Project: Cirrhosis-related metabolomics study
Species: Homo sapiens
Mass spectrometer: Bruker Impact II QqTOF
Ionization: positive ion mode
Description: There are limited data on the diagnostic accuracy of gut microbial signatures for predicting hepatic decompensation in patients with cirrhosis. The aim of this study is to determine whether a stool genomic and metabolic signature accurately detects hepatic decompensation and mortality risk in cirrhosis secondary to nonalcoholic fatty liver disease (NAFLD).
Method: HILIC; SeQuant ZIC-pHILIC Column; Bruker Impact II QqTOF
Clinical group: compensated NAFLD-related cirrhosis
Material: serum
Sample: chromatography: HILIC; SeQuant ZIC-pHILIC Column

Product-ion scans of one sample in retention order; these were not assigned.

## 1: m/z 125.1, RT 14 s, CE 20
84.0 (46), 125.1 (100)

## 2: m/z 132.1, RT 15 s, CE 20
86.1 (100), 89.1 (38)

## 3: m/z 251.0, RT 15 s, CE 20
197.0 (54), 224.0 (100), 242.0 (73), 251.0 (45)

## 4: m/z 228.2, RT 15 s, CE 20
81.1 (55), 83.1 (57), 95.1 (100), 109.1 (89)

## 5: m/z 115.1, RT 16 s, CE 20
70.1 (59), 72.1 (100)

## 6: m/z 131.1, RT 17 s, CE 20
84.1 (17), 86.1 (100), 89.1 (25), 131.1 (17)

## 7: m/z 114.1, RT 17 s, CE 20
70.1 (100), 114.1 (93)

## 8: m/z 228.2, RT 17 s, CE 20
67.1 (66), 95.1 (100)

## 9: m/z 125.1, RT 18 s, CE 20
125.1 (100)

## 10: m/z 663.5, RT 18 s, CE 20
663.5 (100)

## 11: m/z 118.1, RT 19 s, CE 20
72.1 (100)

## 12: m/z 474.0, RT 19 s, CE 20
114.1 (80), 465.0 (77), 474.0 (100)

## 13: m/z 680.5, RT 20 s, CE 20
607.4 (22), 608.4 (10), 663.5 (100), 664.5 (53), 665.5 (9)

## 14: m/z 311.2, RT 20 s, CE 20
91.1 (100), 149.0 (25), 311.2 (40)

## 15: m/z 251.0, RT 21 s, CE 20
197.0 (65), 224.0 (100), 242.0 (96), 251.0 (48)

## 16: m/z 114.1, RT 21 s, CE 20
70.1 (100), 114.1 (59)

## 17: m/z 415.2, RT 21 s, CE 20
119.1 (100)

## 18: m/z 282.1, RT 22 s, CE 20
73.0 (92), 282.1 (100)

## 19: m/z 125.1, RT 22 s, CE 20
84.0 (100), 125.1 (91)

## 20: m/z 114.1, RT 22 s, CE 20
70.1 (100), 114.1 (97)

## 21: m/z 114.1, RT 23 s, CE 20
70.1 (100), 114.1 (72)

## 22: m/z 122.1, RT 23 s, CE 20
122.1 (100)

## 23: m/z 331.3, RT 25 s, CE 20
91.1 (100)

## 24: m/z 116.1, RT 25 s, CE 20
70.1 (36), 72.1 (100)

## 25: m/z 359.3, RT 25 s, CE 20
163.1 (100)

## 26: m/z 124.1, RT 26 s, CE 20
84.0 (69), 122.1 (100)

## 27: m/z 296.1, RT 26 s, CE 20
87.0 (100)

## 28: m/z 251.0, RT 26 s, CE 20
197.0 (54), 224.0 (100), 242.0 (75), 251.0 (50)

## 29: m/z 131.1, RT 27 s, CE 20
86.1 (100), 89.1 (32)

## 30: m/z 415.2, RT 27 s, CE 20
119.1 (100)

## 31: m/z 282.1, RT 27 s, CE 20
73.0 (100), 282.1 (90)

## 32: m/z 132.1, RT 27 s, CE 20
86.1 (100)

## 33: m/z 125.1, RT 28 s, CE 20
84.0 (95), 125.1 (100)

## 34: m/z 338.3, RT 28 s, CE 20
338.3 (100)

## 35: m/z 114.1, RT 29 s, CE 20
70.1 (100), 114.1 (79)

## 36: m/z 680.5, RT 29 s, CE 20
607.4 (20), 608.4 (10), 663.5 (100), 664.5 (51), 665.5 (12)

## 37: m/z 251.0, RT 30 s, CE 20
197.0 (58), 224.0 (100), 242.0 (96), 251.0 (46)

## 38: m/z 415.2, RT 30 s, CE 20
119.1 (100)

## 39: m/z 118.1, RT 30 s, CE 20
70.1 (17), 72.1 (100)

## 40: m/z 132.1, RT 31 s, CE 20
86.1 (100), 89.1 (19)

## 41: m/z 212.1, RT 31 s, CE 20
212.1 (100)

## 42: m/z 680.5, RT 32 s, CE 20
607.4 (19), 663.5 (100), 664.5 (47), 665.5 (14)

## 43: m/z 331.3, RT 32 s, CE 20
91.1 (100), 149.0 (31)

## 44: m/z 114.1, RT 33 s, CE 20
70.1 (100), 114.1 (85)

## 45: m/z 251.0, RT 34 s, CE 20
197.0 (44), 224.0 (100), 242.0 (73), 251.0 (43)

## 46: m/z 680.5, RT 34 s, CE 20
607.4 (17), 663.5 (100), 664.5 (49), 665.5 (12)

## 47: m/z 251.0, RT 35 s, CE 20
197.0 (45), 224.0 (77), 242.0 (100), 251.0 (54)

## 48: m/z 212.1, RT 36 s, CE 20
212.1 (100)

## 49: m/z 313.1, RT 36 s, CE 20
91.1 (100), 149.0 (23), 311.2 (22)

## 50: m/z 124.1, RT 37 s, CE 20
122.1 (100)

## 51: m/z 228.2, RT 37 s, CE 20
69.1 (52), 95.1 (100), 109.1 (59)

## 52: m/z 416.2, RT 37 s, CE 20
119.1 (100)

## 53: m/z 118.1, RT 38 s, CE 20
72.1 (100)

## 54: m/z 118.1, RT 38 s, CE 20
70.1 (20), 72.1 (100)

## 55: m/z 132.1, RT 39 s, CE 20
86.1 (100)

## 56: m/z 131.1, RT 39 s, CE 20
86.1 (100), 89.1 (43), 131.1 (28)

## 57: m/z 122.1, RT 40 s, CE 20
122.1 (100)

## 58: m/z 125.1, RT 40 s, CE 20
84.0 (88), 125.1 (100)

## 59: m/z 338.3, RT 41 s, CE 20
90.1 (83), 338.3 (100)

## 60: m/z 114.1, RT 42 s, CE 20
70.1 (100), 114.1 (76)
